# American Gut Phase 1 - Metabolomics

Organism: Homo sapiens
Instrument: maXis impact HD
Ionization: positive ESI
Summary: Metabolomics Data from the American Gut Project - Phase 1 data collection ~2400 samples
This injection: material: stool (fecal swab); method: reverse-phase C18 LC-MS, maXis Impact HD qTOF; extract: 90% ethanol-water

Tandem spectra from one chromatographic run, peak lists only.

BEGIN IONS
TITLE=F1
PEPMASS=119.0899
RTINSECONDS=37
119.0902 100
108.0177 83
END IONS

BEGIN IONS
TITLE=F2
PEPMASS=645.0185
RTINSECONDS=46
645.0202 100
472.4408 67
524.3049 56
329.9751 52
638.9327 52
593.4724 50
149.0148 48
304.9600 47
507.8159 47
616.8798 47
473.1437 45
376.3482 42
530.8087 41
642.0072 41
299.0228 39
602.0242 38
500.8983 36
334.8555 34
524.0317 34
610.7707 34
611.7360 33
336.9757 31
380.3405 30
459.7019 30
537.1259 30
570.0255 30
622.0314 28
639.1996 28
354.0639 27
433.8510 27
473.0460 27
458.7533 25
END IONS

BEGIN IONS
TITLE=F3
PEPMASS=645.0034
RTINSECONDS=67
388.9771 100
314.0054 83
445.7449 80
241.1283 77
499.1989 77
562.7825 77
296.3547 74
575.8771 74
232.9251 71
347.3189 69
579.4582 66
533.1489 60
487.9508 57
515.0876 57
592.8223 57
371.7560 54
307.9517 51
397.2438 51
453.0172 51
END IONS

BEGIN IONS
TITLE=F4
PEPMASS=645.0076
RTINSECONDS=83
641.4934 100
199.9725 97
557.4178 87
514.1789 80
645.0096 80
335.7680 75
561.5613 75
177.0125 65
296.1931 65
300.9760 65
565.3990 62
308.9201 58
478.4320 58
321.8334 55
363.8529 52
365.9443 45
409.8422 45
473.1659 45
545.8510 45
622.0308 45
403.1650 42
END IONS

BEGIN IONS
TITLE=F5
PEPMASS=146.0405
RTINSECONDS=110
146.0427 100
126.0445 11
135.0529 11
142.0369 10
144.0594 8
134.9734 7
95.0475 7
132.0476 7
END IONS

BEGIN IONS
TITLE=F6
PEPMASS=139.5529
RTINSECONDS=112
126.0468 100
113.0356 51
137.0126 32
124.8423 31
81.9445 23
111.0784 21
124.9575 17
95.0457 17
END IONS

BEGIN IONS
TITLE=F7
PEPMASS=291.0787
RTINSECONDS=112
289.0918 100
291.0806 56
231.0865 16
177.0428 14
221.0734 13
221.0370 8
264.8957 8
262.0554 7
115.0001 6
168.9931 6
238.9342 6
247.0442 6
133.9656 6
145.0098 6
233.0857 6
264.0209 5
207.0125 5
160.9877 5
270.9192 5
158.9733 4
127.9601 4
204.0253 4
250.9692 4
232.0833 3
END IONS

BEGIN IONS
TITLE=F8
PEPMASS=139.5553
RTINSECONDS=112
126.0437 100
104.0327 62
116.9519 29
127.0449 26
135.0507 23
126.9726 22
117.0385 19
119.0010 19
125.9441 19
113.9650 18
100.9914 16
END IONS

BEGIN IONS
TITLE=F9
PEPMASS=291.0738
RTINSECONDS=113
289.0907 100
231.0842 18
198.1358 12
227.1933 12
203.0576 10
196.8856 9
202.9602 9
249.9754 9
265.0966 9
185.0231 8
199.0242 8
133.9582 8
162.0442 8
164.9292 7
178.0445 7
269.1035 7
183.0123 6
232.8478 6
282.8017 6
239.0269 6
248.0377 5
239.2011 5
END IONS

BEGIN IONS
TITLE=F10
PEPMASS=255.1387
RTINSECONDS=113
239.1481 100
89.0611 34
133.0856 26
87.0460 9
103.0390 8
177.1097 8
134.0932 6
151.0983 4
214.9116 4
125.0228 4
131.0680 4
193.9888 3
169.9136 3
213.9164 3
END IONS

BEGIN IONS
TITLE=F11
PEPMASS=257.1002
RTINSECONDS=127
257.0982 100
214.9841 7
244.0607 6
192.9501 5
194.9489 5
255.1388 5
239.1405 5
98.9804 5
222.0844 4
196.0973 4
END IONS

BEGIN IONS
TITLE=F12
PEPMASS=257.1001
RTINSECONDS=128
257.0984 100
117.1008 14
214.9220 14
204.9681 11
239.1427 10
193.0845 9
140.0652 8
232.9715 8
80.9456 7
170.9704 7
154.0795 7
END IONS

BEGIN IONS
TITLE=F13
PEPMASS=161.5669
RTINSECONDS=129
139.0514 100
126.0444 47
145.0180 27
148.0589 24
117.0362 13
149.0574 13
91.0253 12
135.0378 11
102.9882 10
95.0869 10
142.9999 10
149.0096 9
101.9849 8
118.9464 8
84.9615 8
113.0343 8
124.9897 7
100.9920 5
137.0146 5
END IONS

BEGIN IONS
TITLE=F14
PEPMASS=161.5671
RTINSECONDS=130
126.0445 100
139.0539 79
148.0574 49
117.0391 24
100.9895 22
104.0330 15
119.0014 14
145.0172 13
98.9788 10
149.0135 9
84.9591 8
78.0155 8
127.0456 8
115.0558 7
113.0316 6
144.9976 5
END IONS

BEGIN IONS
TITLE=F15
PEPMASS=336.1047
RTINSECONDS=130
277.0934 100
233.0696 68
230.8436 58
248.0288 54
247.0895 49
251.0821 42
293.0674 42
334.1208 42
115.0043 34
234.0679 34
159.0320 32
222.0166 32
282.9767 32
333.1729 32
203.0641 30
95.0495 29
158.9937 29
207.0556 28
229.0393 27
290.0924 26
162.0925 24
221.0728 24
147.1109 19
219.0089 19
222.0759 19
253.0851 18
333.9091 18
END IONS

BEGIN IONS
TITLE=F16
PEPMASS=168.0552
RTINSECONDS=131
168.0553 100
139.0519 21
126.0449 7
148.0546 7
84.9572 5
155.0520 4
110.9613 2
165.8263 2
136.0187 2
160.9867 2
145.0455 2
115.0120 2
149.9858 2
85.9511 2
125.9876 2
126.9900 1
144.0007 1
145.0182 1
135.0430 1
146.0375 1
END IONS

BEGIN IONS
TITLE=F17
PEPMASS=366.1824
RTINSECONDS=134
347.1685 100
366.1797 27
202.1292 10
348.1624 10
326.3948 8
321.1235 8
189.0448 8
230.8896 7
245.0952 7
81.0708 7
286.0157 7
321.1026 7
351.0829 6
212.0739 6
200.9576 5
353.8661 5
319.0727 5
193.0975 4
283.0970 4
END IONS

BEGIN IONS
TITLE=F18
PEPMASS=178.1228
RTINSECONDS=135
178.1242 100
119.0463 12
91.0548 7
158.9715 6
123.0902 6
161.0558 5
153.9402 3
END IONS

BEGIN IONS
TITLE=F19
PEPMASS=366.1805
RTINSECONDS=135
347.1665 100
348.1736 37
321.1201 31
261.8975 21
87.0475 19
186.8840 18
278.0972 18
324.8984 18
269.9244 18
348.1389 15
265.0694 13
306.0301 12
224.9901 11
277.1084 11
321.0840 11
364.1660 10
END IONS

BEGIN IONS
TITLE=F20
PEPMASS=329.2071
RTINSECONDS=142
133.0871 100
89.0600 88
327.2010 81
177.1120 40
134.0897 9
329.2082 8
221.1366 6
178.1176 6
90.0641 5
239.1472 5
283.1773 5
87.0442 2
151.0967 2
222.1446 2
107.0721 2
195.1189 2
135.0922 1
284.1790 1
240.1496 1
179.1131 1
239.1036 1
END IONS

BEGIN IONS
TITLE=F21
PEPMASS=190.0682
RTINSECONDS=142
190.0683 100
161.0649 37
139.0529 18
168.0503 7
126.0426 6
121.9733 4
138.0346 4
117.0389 4
142.9559 4
141.9557 3
165.9628 3
169.0412 3
145.0090 3
END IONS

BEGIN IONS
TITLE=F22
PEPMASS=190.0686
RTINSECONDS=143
190.0690 100
161.0656 16
139.0516 9
152.0584 5
163.0290 5
95.0325 4
146.0397 4
127.9503 3
164.1076 3
127.0075 3
171.0304 3
124.0299 2
134.9748 2
132.0417 2
END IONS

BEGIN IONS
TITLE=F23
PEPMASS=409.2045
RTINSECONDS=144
409.2033 100
365.1517 50
391.1987 44
407.1797 21
259.0891 14
251.0846 12
392.1948 9
187.0287 9
323.2254 8
167.0804 7
386.9748 7
145.0323 6
223.1008 6
393.1920 6
287.0033 6
303.1710 6
321.1086 6
321.2195 5
355.0108 5
321.1962 5
326.9371 5
233.0676 5
305.7571 5
290.8638 5
349.0747 5
391.0486 5
347.1617 4
320.1840 4
179.0007 4
237.0146 4
404.6612 4
END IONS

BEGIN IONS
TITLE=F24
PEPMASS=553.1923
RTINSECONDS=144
553.1906 100
551.1704 14
143.0336 13
457.0367 12
157.0120 11
417.0034 11
314.8336 10
222.9971 10
133.0841 10
155.0676 10
312.9612 10
324.9443 9
352.0926 9
151.0338 8
221.0766 8
322.1941 8
517.0518 8
316.1326 8
159.1200 7
315.0061 7
344.8336 7
371.2261 7
154.9322 7
287.1481 7
432.7655 7
144.9896 6
172.9901 6
501.5857 6
149.0641 5
490.4026 5
509.0341 5
END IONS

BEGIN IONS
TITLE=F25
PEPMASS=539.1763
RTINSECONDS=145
539.1788 100
419.2368 12
439.2479 4
332.9731 4
537.1526 3
331.1721 3
420.2290 3
435.0366 3
520.2283 3
195.0551 2
517.0762 2
310.1234 2
391.1955 2
452.9675 2
226.0546 2
319.0103 2
375.2059 2
392.1933 2
419.0516 2
285.1012 2
340.1215 2
429.2287 2
536.9542 2
134.0926 2
379.0489 2
499.0544 2
171.9579 2
180.0287 2
213.9934 2
537.2020 2
177.0747 2
300.1748 2
327.8731 2
456.0520 2
514.1237 1
END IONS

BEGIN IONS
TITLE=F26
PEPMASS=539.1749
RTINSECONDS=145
539.1732 100
419.2233 14
420.2192 6
475.0277 3
523.2278 3
178.8831 3
514.0539 3
515.4095 3
133.0861 3
125.0040 3
363.0774 2
121.9665 2
192.9957 2
416.8876 2
416.9807 2
414.0748 2
417.1694 2
537.1500 2
239.0876 2
459.2112 2
366.9955 2
536.2008 2
184.0209 2
349.1829 2
396.7004 2
475.1050 2
243.1212 2
371.1643 2
479.1923 2
END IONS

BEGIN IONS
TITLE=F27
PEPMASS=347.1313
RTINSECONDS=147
347.1350 100
195.8533 10
215.0554 10
303.0529 9
168.1345 9
229.1081 9
303.1067 8
256.0628 8
328.1982 8
119.0868 7
86.0960 7
251.9934 7
254.9541 7
305.9992 7
250.9281 7
304.9090 7
176.8790 6
89.0580 6
122.0058 6
158.9763 6
105.9570 5
300.1617 5
345.1513 5
178.8964 4
END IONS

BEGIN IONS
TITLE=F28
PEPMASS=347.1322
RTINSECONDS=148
347.1317 100
319.0151 7
212.0870 6
217.0727 6
227.0657 6
335.8800 6
344.0012 6
261.0008 5
174.0630 5
259.8167 5
275.1173 5
99.9884 5
289.1187 5
312.8216 5
299.0948 5
220.8646 4
264.9099 4
284.2592 4
210.8974 4
297.1991 3
335.9575 3
END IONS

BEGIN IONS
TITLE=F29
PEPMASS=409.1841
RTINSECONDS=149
407.1883 100
409.1843 43
363.1602 2
END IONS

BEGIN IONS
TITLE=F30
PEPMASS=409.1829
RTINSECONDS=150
407.1895 100
409.1833 55
349.1841 7
350.1819 2
305.1594 1
END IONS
